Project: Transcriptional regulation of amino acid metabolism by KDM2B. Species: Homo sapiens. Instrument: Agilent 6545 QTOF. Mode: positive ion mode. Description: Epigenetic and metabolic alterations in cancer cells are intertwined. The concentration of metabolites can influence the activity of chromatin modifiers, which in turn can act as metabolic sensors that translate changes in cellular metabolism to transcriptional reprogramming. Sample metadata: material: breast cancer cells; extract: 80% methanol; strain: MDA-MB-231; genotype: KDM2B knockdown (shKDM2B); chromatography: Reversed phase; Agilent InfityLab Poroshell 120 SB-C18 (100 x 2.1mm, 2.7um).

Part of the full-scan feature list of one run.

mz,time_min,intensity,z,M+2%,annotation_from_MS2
300.645,0.98,1.1e7,2,-,
307.652,0.98,3.0e6,1,-,
291.640,0.98,1.5e6,2,-,
102.116,0.99,5.9e6,-,-,
93.602,0.99,2.9e6,-,-,
85.089,1.00,2.3e6,-,-,
145.607,1.02,1.7e6,-,-,
119.019,1.03,6.0e7,1,-,
105.004,1.03,2.8e7,1,14,
134.996,1.03,1.7e7,1,-,
120.981,1.03,1.4e7,-,-,
137.029,1.03,1.2e7,1,16,
151.045,1.03,6.9e6,1,-,
123.014,1.03,6.4e6,1,16,
165.024,1.03,5.9e6,1,-,
162.991,1.03,5.6e6,-,-,
232.999,1.03,3.6e6,1,-,
218.983,1.03,2.7e6,1,-,
216.950,1.03,2.1e6,-,-,
230.966,1.03,2.0e6,1,-,
153.007,1.03,1.9e6,-,-,
166.986,1.03,1.7e6,-,-,
247.014,1.03,1.7e6,1,-,
248.976,1.03,1.6e6,-,-,
133.034,1.04,4.3e7,1,-,
116.986,1.04,1.8e7,1,-,
102.971,1.04,1.7e7,-,-,
101.009,1.04,1.4e7,1,-,
147.014,1.04,9.7e6,1,80,
84.960,1.04,8.7e6,-,-,
86.993,1.04,8.3e6,-,-,
142.035,1.04,3.8e6,-,-,
128.019,1.04,3.1e6,1,-,
130.965,1.04,3.0e6,-,-,
179.040,1.04,2.7e6,-,-,
272.943,1.07,9.0e6,1,16,
204.957,1.07,9.0e6,-,-,
340.931,1.07,6.2e6,1,16,
408.919,1.07,5.7e6,1,-,
288.922,1.07,4.9e6,1,-,
220.934,1.07,4.5e6,-,-,
476.906,1.07,4.2e6,1,-,
544.894,1.07,3.7e6,-,-,
612.880,1.07,3.5e6,1,-,
680.866,1.07,2.9e6,1,-,
356.909,1.07,2.8e6,-,-,
424.896,1.07,2.7e6,-,-,
748.854,1.07,2.4e6,-,-,
492.884,1.07,2.1e6,1,-,
560.870,1.07,1.8e6,-,-,
816.842,1.07,1.8e6,-,-,
696.846,1.07,1.6e6,-,-,
600.283,1.07,1.5e6,-,-,
226.951,1.08,1.4e8,1,1,
203.223,1.08,9.8e7,1,1,Spermine; C10H26N4 [M+H]+
362.926,1.08,4.0e7,1,2,
430.913,1.08,3.6e7,1,2,
294.939,1.08,3.6e7,1,2,
498.901,1.08,2.6e7,1,2,
566.889,1.08,2.5e7,1,3,
634.874,1.08,2.0e7,-,-,
702.861,1.08,1.7e7,-,-,
770.852,1.08,1.1e7,1,-,
838.836,1.08,8.0e6,-,-,
378.899,1.08,3.9e6,-,-,
446.887,1.08,3.1e6,-,-,
514.875,1.08,2.1e6,-,-,
582.862,1.08,2.0e6,-,-,
90.977,1.09,7.2e7,1,1,
158.964,1.09,4.9e7,1,-,
242.925,1.09,1.0e7,-,-,
310.912,1.09,3.5e6,-,-,
106.951,1.09,1.8e6,-,-,
174.938,1.09,1.8e6,-,-,
146.165,1.11,2.3e8,1,-,C7H20N3+
300.904,1.11,2.2e7,-,-,
129.139,1.11,2.1e7,1,-,C7H17N2+
232.917,1.11,1.9e7,-,-,
308.217,1.11,1.2e7,1,-,C13H30N3O5+
368.891,1.11,1.1e7,-,-,
278.923,1.11,1.1e7,-,-,
504.868,1.11,6.5e6,-,-,
112.112,1.11,6.3e6,1,-,
251.160,1.11,2.9e6,-,-,
365.276,1.11,2.3e6,-,-,
248.891,1.11,2.2e6,-,-,
218.186,1.11,1.9e6,-,-,
160.180,1.11,1.6e6,-,-,
164.930,1.12,7.3e7,-,-,
142.948,1.12,6.4e7,-,-,
216.922,1.12,3.6e7,1,33,
290.876,1.12,1.2e7,-,-,
262.907,1.12,9.0e6,-,-,
180.904,1.12,6.8e6,-,-,
89.108,1.12,5.7e6,1,-,
342.847,1.12,5.0e6,-,-,
348.834,1.12,4.1e6,-,-,
292.873,1.12,3.6e6,-,-,
330.894,1.12,3.5e6,-,-,
344.866,1.12,3.4e6,-,-,
244.871,1.12,2.4e6,-,-,
350.831,1.12,2.2e6,-,-,
286.907,1.12,2.0e6,-,-,
84.081,1.12,1.9e6,-,-,
404.847,1.12,1.7e6,-,-,
234.894,1.12,1.5e6,-,-,
222.888,1.13,1.4e7,-,-,
268.894,1.13,7.7e6,-,-,
224.885,1.13,4.4e6,-,-,
276.878,1.13,4.0e6,-,-,
466.749,1.13,2.1e6,-,-,
464.752,1.13,1.7e6,-,-,
448.667,1.17,1.5e6,-,-,
216.922,1.18,3.0e7,1,32,
206.893,1.18,2.8e7,1,70,
264.852,1.18,1.7e7,-,-,
266.849,1.18,1.5e7,-,-,
96.922,1.18,1.5e7,-,-,
324.807,1.18,1.3e7,-,-,
148.935,1.18,1.0e7,-,-,
322.811,1.18,8.8e6,-,-,
382.766,1.18,8.5e6,-,-,
158.964,1.18,8.4e6,-,-,
440.724,1.18,5.8e6,-,-,
326.804,1.18,5.7e6,-,-,
380.769,1.18,5.5e6,-,-,
392.795,1.18,5.5e6,-,-,
384.763,1.18,5.3e6,-,-,
272.794,1.18,5.1e6,-,-,
98.919,1.18,5.1e6,-,-,
442.722,1.18,4.9e6,-,-,
334.836,1.18,4.8e6,-,-,
438.728,1.18,3.6e6,-,-,
500.681,1.18,3.5e6,-,-,
498.684,1.18,3.4e6,-,-,
232.896,1.18,3.4e6,-,-,
330.752,1.18,3.1e6,-,-,
210.887,1.18,2.9e6,-,-,
150.932,1.18,2.7e6,-,-,
112.896,1.18,2.6e6,-,-,
558.640,1.18,2.5e6,-,-,
394.791,1.18,2.4e6,-,-,
556.642,1.18,2.3e6,-,-,
214.836,1.18,2.3e6,-,-,
510.709,1.18,2.2e6,-,-,
444.719,1.18,2.2e6,-,-,
212.838,1.18,2.1e6,-,-,
400.758,1.18,1.8e6,-,-,
616.598,1.18,1.7e6,-,-,
502.677,1.18,1.7e6,-,-,
296.821,1.18,1.6e6,-,-,
446.669,1.18,1.6e6,-,-,
80.948,1.19,6.8e7,-,-,
206.055,1.19,5.1e7,1,-,
256.820,1.19,3.1e7,-,-,
82.945,1.19,3.0e7,-,-,
138.906,1.19,2.6e7,-,-,
254.823,1.19,2.2e7,-,-,
198.862,1.19,1.6e7,-,-,
140.903,1.19,1.6e7,-,-,
196.865,1.19,1.5e7,-,-,
314.779,1.19,1.5e7,-,-,
258.817,1.19,1.4e7,-,-,
280.092,1.19,1.1e7,1,-,
372.738,1.19,1.0e7,-,-,
280.847,1.19,9.4e6,-,-,
316.776,1.19,9.0e6,-,-,
312.782,1.19,8.6e6,-,-,
374.734,1.19,7.3e6,-,-,
282.844,1.19,6.4e6,-,-,
370.741,1.19,4.9e6,-,-,
338.805,1.19,4.9e6,-,-,
340.802,1.19,4.4e6,-,-,
398.760,1.19,3.9e6,-,-,
270.797,1.19,3.9e6,-,-,
456.719,1.19,3.9e6,-,-,
228.037,1.19,3.2e6,-,-,
488.654,1.19,3.1e6,-,-,
428.699,1.19,3.0e6,-,-,
226.951,1.19,2.8e6,-,-,
396.764,1.19,2.7e6,-,-,
458.717,1.19,2.7e6,-,-,
514.678,1.19,2.7e6,-,-,
454.723,1.19,2.6e6,-,-,
388.711,1.19,2.5e6,-,-,
492.648,1.19,2.3e6,-,-,
516.674,1.19,2.2e6,-,-,
222.028,1.19,2.2e6,-,-,
550.606,1.19,1.8e6,-,-,
328.756,1.19,1.7e6,-,-,
238.862,1.19,1.6e6,-,-,
154.880,1.19,1.6e6,-,-,
175.119,1.21,1.7e7,1,-,Arginine; C6H14N4O2 [M+H]+
219.026,1.21,1.7e7,1,7,
430.696,1.21,6.3e6,-,-,
432.693,1.21,6.2e6,-,-,
260.862,1.21,5.3e6,-,-,
318.820,1.21,4.8e6,-,-,
264.013,1.21,4.6e6,-,-,
490.652,1.21,3.8e6,-,-,
248.998,1.21,3.7e6,-,-,
157.170,1.21,3.7e6,1,-,
112.037,1.21,3.4e6,-,-,
548.611,1.21,2.4e6,-,-,
606.568,1.21,2.1e6,-,-,
285.995,1.21,2.0e6,-,-,
306.957,1.21,2.0e6,-,-,
546.612,1.21,1.9e6,-,-,
782.440,1.21,1.7e6,-,-,
608.567,1.21,1.7e6,-,-,
104.107,1.22,1.4e8,1,-,C5H14NO+
203.052,1.22,1.4e8,1,-,
184.073,1.22,1.4e8,1,-,
147.076,1.22,9.4e7,-,-,C5H10N2O3 [M+H]+
130.050,1.22,4.1e7,-,-,
169.058,1.22,3.8e7,-,-,C5H10N2O3 [M+Na]+
188.175,1.22,2.4e7,1,-,N1-Acetylspermidine; C9H21N3O [M+H]+
191.040,1.22,1.2e7,-,-,
318.969,1.22,5.5e6,1,64,
142.047,1.22,5.4e6,-,-,
271.964,1.22,3.4e6,-,-,
376.928,1.22,3.1e6,-,-,
378.924,1.22,2.9e6,1,-,
342.847,1.22,2.4e6,-,-,
156.076,1.22,2.3e6,-,-,
151.048,1.22,1.7e6,-,-,
258.110,1.23,3.5e7,1,-,C8H21NO6P+
192.024,1.23,9.5e6,1,-,
90.055,1.23,8.4e6,-,-,
261.011,1.23,7.9e6,1,30,
143.988,1.23,5.9e6,-,-,
320.864,1.23,4.9e6,-,-,
164.029,1.23,3.7e6,-,-,
310.998,1.23,2.8e6,-,-,
249.982,1.23,2.6e6,-,-,
214.006,1.23,2.5e6,-,-,
289.017,1.23,2.0e6,-,-,
140.037,1.23,1.7e6,-,-,
284.888,1.23,1.6e6,-,-,
438.928,1.23,1.6e6,-,-,
137.071,1.24,1.2e8,1,-,
162.112,1.24,5.8e7,1,-,C7H16NO3+
120.966,1.24,2.5e7,-,-,
170.042,1.24,2.3e7,1,-,
120.065,1.24,1.7e7,1,-,
383.116,1.24,7.9e6,1,-,
311.982,1.24,5.2e6,1,-,
380.970,1.24,3.7e6,-,-,
126.022,1.24,3.4e6,-,-,C2H7NO3S [M+H]+
333.965,1.24,2.6e6,-,-,
431.942,1.24,2.1e6,-,-,
152.031,1.24,2.1e6,-,-,
326.013,1.24,2.0e6,-,-,
304.031,1.24,2.0e6,-,-,
98.984,1.25,1.2e8,-,-,
148.060,1.25,6.7e7,1,1,
118.086,1.25,2.5e7,1,-,
323.011,1.25,1.6e7,1,3,
262.906,1.25,1.4e7,-,-,
309.129,1.25,6.0e6,-,-,C11H21N2O8+
102.055,1.25,5.9e6,-,-,
240.924,1.25,5.7e6,-,-,
290.000,1.25,4.8e6,1,-,
382.865,1.25,4.7e6,-,-,
131.010,1.25,4.7e6,-,-,
260.196,1.25,3.3e6,1,-,
409.959,1.25,2.6e6,-,-,
158.922,1.25,2.5e6,-,-,
442.970,1.25,2.1e6,-,-,
85.029,1.25,2.1e6,-,-,
360.883,1.25,2.1e6,-,-,
420.988,1.25,1.9e6,-,-,
114.066,1.26,2.8e7,-,-,
198.097,1.26,9.4e6,1,2,
227.124,1.26,6.0e6,-,-,C8H15N6O2+
136.048,1.26,2.2e6,-,-,
278.880,1.26,1.7e6,-,-,
265.111,1.27,2.2e7,1,4,C12H17N4OS+
245.135,1.27,2.7e6,-,-,C8H17N6O3+
173.164,1.27,2.2e6,-,-,C9H21N2O+
122.071,1.27,1.9e6,-,-,
249.155,1.28,1.8e6,-,-,
263.146,1.29,1.1e7,1,-,
145.049,1.29,9.9e6,-,-,C6H9O4+
129.066,1.29,4.9e6,-,-,
180.086,1.29,2.8e6,-,-,
132.077,1.31,4.5e8,1,-,C4H10N3O2+
146.117,1.31,1.4e7,-,-,
154.058,1.31,5.6e6,1,-,
310.112,1.31,2.3e6,1,-,
115.037,1.31,1.5e6,-,-,
196.864,1.32,1.6e6,-,-,
116.071,1.33,4.6e8,1,-,
185.042,1.33,3.3e6,-,-,
244.078,1.33,3.1e6,1,-,
162.076,1.33,2.5e6,-,-,
231.133,1.33,2.4e6,1,-,C10H19N2O4+
138.052,1.34,2.0e7,1,-,
179.048,1.34,7.0e6,-,-,C5H10N2O3S [M+H]+
160.034,1.34,2.8e6,-,-,
201.030,1.34,2.8e6,-,-,
161.092,1.34,1.7e6,-,-,
90.977,1.36,2.7e6,-,-,
652.052,1.37,4.8e6,1,5,
335.094,1.37,4.0e6,1,-,
630.069,1.37,4.0e6,1,5,
134.027,1.37,3.7e6,-,-,
674.034,1.37,2.9e6,1,6,
296.046,1.40,3.5e6,1,33,
568.184,1.40,2.7e6,1,5,
608.088,1.40,1.5e6,1,5,
472.000,1.41,6.7e6,1,-,
493.981,1.41,2.2e6,1,-,
346.040,1.41,1.9e6,-,-,
428.037,1.42,3.0e7,1,2,
450.019,1.42,1.8e7,1,2,Adenosine 5'-diphosphate; C10H15N5O10P2 [M+Na]+
131.118,1.42,1.7e7,-,-,
118.086,1.42,1.5e7,1,-,
193.064,1.42,6.9e6,-,-,
324.058,1.42,4.1e6,-,-,
128.071,1.42,3.8e6,-,-,C6H10NO2+
175.107,1.42,3.4e6,-,-,
114.092,1.42,2.9e6,-,-,
101.060,1.42,2.4e6,-,-,
577.965,1.42,2.1e6,1,-,
194.048,1.42,2.0e6,-,-,
100.076,1.42,1.9e6,-,-,
277.102,1.42,1.8e6,-,-,
444.031,1.43,3.8e6,1,3,
229.118,1.43,3.7e6,-,-,
278.122,1.43,3.2e6,1,-,
508.002,1.43,3.1e6,1,-,
127.039,1.43,3.1e6,-,-,
369.249,1.43,2.3e6,1,-,
529.984,1.44,3.2e6,1,3,
466.013,1.44,2.8e6,1,-,
170.096,1.44,2.1e6,-,-,
157.010,1.45,1.7e7,1,-,
178.992,1.45,6.7e6,-,-,
160.133,1.45,5.4e6,1,-,
325.042,1.45,2.9e6,1,-,
347.024,1.45,2.8e6,1,-,
167.092,1.46,5.2e6,1,-,
242.641,1.48,3.6e6,2,-,
170.042,1.49,5.9e6,-,-,
146.081,1.49,5.0e6,-,-,C6H12NO3+
141.066,1.49,2.9e6,-,-,
192.032,1.50,1.4e7,1,-,
214.014,1.50,3.8e6,-,-,
162.076,1.53,1.0e7,-,-,Glutamic acid gamma methyl ester; C6H11NO4 [M+H]+
361.182,1.53,1.8e6,1,-,C13H25N6O6+
348.070,1.55,3.4e7,1,2,
370.051,1.55,8.6e6,1,2,adenosine 5'-monophosphate; C10H14N5O7P [M+Na]+
392.033,1.55,2.3e6,1,-,
204.123,1.56,1.1e8,1,1,
118.086,1.57,4.1e8,1,-,
136.062,1.57,4.7e6,-,-,
140.068,1.58,1.2e7,1,-,
338.101,1.59,5.0e6,1,-,
170.096,1.59,2.8e6,-,-,
189.087,1.60,4.2e6,-,-,
211.069,1.60,3.0e6,1,-,C7H12N2O4 [M+Na]+
686.099,1.61,6.3e6,1,6,
364.065,1.61,3.0e6,1,-,
664.117,1.63,5.1e7,1,6,
332.561,1.63,1.5e7,2,-,
168.065,1.63,2.5e6,-,-,
675.107,1.63,1.9e6,2,-,
112.051,1.63,1.9e6,-,-,
352.054,1.63,1.7e6,-,-,
330.072,1.64,2.3e7,1,4,
134.117,1.64,2.5e6,-,-,C6H16NO2+
971.198,1.65,4.4e6,1,13,
308.090,1.66,9.6e8,1,4,
615.174,1.66,6.9e7,1,10,
123.055,1.66,1.3e7,1,-,C6H7N2O+
637.156,1.66,6.4e6,1,11,
179.048,1.66,4.3e6,-,-,
276.118,1.66,2.7e6,1,-,C10H18N3O6+
306.129,1.66,2.5e6,-,-,
233.058,1.66,2.1e6,-,-,C8H13N2O4S+
922.255,1.67,4.6e6,1,25,
340.080,1.67,3.5e6,1,-,
324.085,1.67,1.5e6,-,-,
102.128,1.70,4.5e7,1,-,C6H16N+
280.139,1.70,1.7e7,1,-,C11H22NO7+
290.080,1.70,6.8e6,-,-,
176.055,1.70,3.9e6,1,-,
262.128,1.70,2.2e6,1,-,C11H20NO6+
413.417,1.70,1.7e6,1,-,
81.017,1.73,1.8e6,-,-,
150.058,1.74,1.7e8,1,5,Methionine; C5H11NO2S [M+H]+
133.032,1.74,2.2e7,1,-,
104.053,1.74,6.7e6,-,-,
172.040,1.75,4.2e6,-,-,
219.097,1.75,3.2e6,1,-,C8H15N2O5+
171.149,1.77,4.1e6,-,-,C9H19N2O+
148.042,1.79,3.0e7,1,-,C5H10NO2S+
166.053,1.79,2.2e7,1,4,
180.068,1.79,1.7e6,-,-,
